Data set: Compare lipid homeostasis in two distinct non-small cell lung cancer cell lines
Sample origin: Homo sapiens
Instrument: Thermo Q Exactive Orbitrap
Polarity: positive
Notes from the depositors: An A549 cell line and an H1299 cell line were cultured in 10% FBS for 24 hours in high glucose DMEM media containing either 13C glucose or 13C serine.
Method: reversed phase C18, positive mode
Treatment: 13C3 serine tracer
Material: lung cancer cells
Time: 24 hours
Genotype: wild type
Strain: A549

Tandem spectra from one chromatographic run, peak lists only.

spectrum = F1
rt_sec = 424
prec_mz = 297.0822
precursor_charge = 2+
Mass,RelativeIntensity
299.0610,100
283.0298,18
281.0502,11
266.9987,3
91.0572,3
225.0424,2
END

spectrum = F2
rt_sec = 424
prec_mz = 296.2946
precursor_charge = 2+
Mass,RelativeIntensity
296.2941,100
299.0604,34
95.0851,7
299.1170,7
71.0854,7
79.4289,6
194.4616,6
271.8644,6
73.8443,6
59.4729,6
END

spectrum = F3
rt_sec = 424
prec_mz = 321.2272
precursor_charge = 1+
Mass,RelativeIntensity
164.9203,100
98.9838,64
151.1609,56
280.3384,52
85.0778,49
END

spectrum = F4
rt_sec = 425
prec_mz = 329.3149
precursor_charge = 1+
Mass,RelativeIntensity
329.3146,100
98.9840,19
255.1198,2
164.9200,2
176.9898,2
208.8151,2
123.0411,1
196.8500,1
130.8767,1
197.0798,1
END

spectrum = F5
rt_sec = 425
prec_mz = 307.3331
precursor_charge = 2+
Mass,RelativeIntensity
289.3223,100
259.3119,17
271.3120,12
164.9199,10
56.0497,7
95.0852,6
81.0697,5
171.0135,4
67.0541,3
83.0854,2
END

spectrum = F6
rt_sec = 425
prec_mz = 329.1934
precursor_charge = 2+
Mass,RelativeIntensity
98.9839,100
329.1932,17
164.9205,15
255.1207,9
123.0416,8
112.6260,8
351.6495,7
181.0828,7
135.0266,6
124.6649,6
END

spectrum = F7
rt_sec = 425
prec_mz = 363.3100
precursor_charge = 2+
Mass,RelativeIntensity
89.0596,100
57.0700,69
133.0856,38
71.0855,31
149.0231,29
85.1010,21
195.1225,9
107.0698,9
95.0854,5
67.0543,5
END

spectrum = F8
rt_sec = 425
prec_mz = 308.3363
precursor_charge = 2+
Mass,RelativeIntensity
290.3256,100
260.3150,19
272.3151,11
56.0496,7
164.9206,7
265.8216,4
237.5198,4
97.8688,4
224.9388,4
163.7719,3
END

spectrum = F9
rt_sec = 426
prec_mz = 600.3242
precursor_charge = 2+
Mass,RelativeIntensity
459.2470,100
104.1069,98
437.2040,40
518.3207,26
146.9814,23
86.0964,22
313.2732,17
411.3454,15
383.3124,8
71.0854,6
END

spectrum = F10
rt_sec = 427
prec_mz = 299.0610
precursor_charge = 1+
Mass,RelativeIntensity
285.0270,100
283.0485,49
299.0613,20
268.9957,16
73.0466,11
91.0572,10
267.0179,7
91.9975,6
227.0395,6
128.9531,5
END

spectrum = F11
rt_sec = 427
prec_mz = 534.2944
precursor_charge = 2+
Mass,RelativeIntensity
104.1067,100
86.0962,26
475.2205,18
124.0755,7
127.6003,7
103.1827,7
129.0906,6
53.8345,5
END

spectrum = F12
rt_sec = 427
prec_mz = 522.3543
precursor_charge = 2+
Mass,RelativeIntensity
184.0731,100
86.0963,6
END
